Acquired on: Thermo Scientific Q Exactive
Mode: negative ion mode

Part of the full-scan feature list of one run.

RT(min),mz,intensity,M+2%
4.38,306.103,5.1e4,-
4.41,194.905,2.3e5,-
4.41,336.898,1.3e5,-
4.41,232.924,1.0e5,-
4.41,272.883,5.8e4,-
4.41,842.554,5.2e4,-
4.41,197.093,4.9e4,-
4.41,279.092,4.4e4,-
4.41,840.575,4.3e4,-
4.46,105.038,9.6e4,-
4.48,251.097,7.9e4,-
4.48,194.939,7.3e4,-
4.48,281.107,6.5e4,-
4.51,187.051,2.2e5,-
4.51,95.010,1.0e5,-
4.51,100.022,8.3e4,-
4.51,168.056,6.6e4,-
4.51,172.061,5.0e4,-
4.51,188.905,4.4e4,-
4.53,295.086,6.0e4,-
4.56,181.061,3.4e5,-
4.56,276.931,1.4e5,-
4.56,300.968,1.1e5,-
4.56,77.969,6.1e4,-
4.56,298.913,4.9e4,-
4.56,156.944,4.3e4,-
4.56,200.056,4.2e4,-
4.58,96.977,2.7e5,-
4.58,258.921,2.1e5,-
4.58,120.016,1.3e5,-
4.58,166.983,1.0e5,-
4.58,72.009,7.2e4,-
4.58,222.990,6.9e4,-
4.58,100.985,6.2e4,-
4.58,257.924,5.7e4,-
4.58,78.967,4.3e4,-
4.60,95.980,4.0e5,-
4.60,130.931,2.3e5,-
4.60,99.006,1.4e5,-
4.60,173.957,1.4e5,-
4.60,132.929,9.8e4,-
4.60,174.954,8.6e4,-
4.60,78.986,8.0e4,-
4.63,95.010,1.3e5,-
4.63,159.009,7.9e4,-
4.63,155.947,6.1e4,-
4.63,146.082,5.4e4,-
4.73,173.091,7.7e4,-
4.75,196.994,3.5e5,-
4.78,96.009,2.1e5,-
4.78,135.050,5.6e4,-
4.80,235.953,4.3e5,-
4.80,148.906,1.1e5,-
4.80,236.953,5.7e4,-
4.80,313.931,5.4e4,-
4.82,221.030,5.1e4,-
4.82,158.046,4.7e4,-
4.85,124.051,1.9e5,-
4.85,97.040,5.8e4,-
4.85,102.056,4.2e4,-
4.87,157.998,8.1e4,-
4.90,225.160,4.7e4,-
4.92,94.951,1.1e5,-
4.92,137.027,4.1e4,-
4.95,212.067,6.2e4,-
4.97,205.061,2.0e5,-
4.97,278.000,9.2e4,-
5.00,109.040,3.3e5,-
5.00,147.946,1.2e5,-
5.00,94.951,1.0e5,-
5.02,157.997,7.7e4,-
5.04,148.906,1.1e5,-
5.04,95.010,1.1e5,-
5.04,134.973,8.2e4,-
5.04,176.983,6.8e4,-
5.04,193.071,4.9e4,-
5.09,136.040,1.7e5,-
5.12,146.908,2.6e5,-
5.12,209.045,1.2e5,-
5.12,215.837,7.8e4,-
5.12,105.989,5.8e4,-
5.12,149.944,5.7e4,-
5.14,86.024,1.3e5,-
5.14,147.066,9.0e4,-
5.22,110.024,1.2e5,-
5.22,335.124,1.2e5,-
5.22,283.083,9.5e4,-
5.22,147.032,5.4e4,-
5.24,94.950,8.6e4,-
5.24,146.966,8.5e4,-
5.24,226.801,4.7e4,-
5.29,219.175,2.4e5,-
5.29,224.803,1.1e5,-
5.29,156.990,6.0e4,-
5.29,74.961,4.9e4,-
5.31,125.899,2.1e5,-
5.31,119.947,1.3e5,-
5.31,286.912,1.0e5,-
5.31,288.909,4.9e4,-
5.34,209.934,1.2e5,35
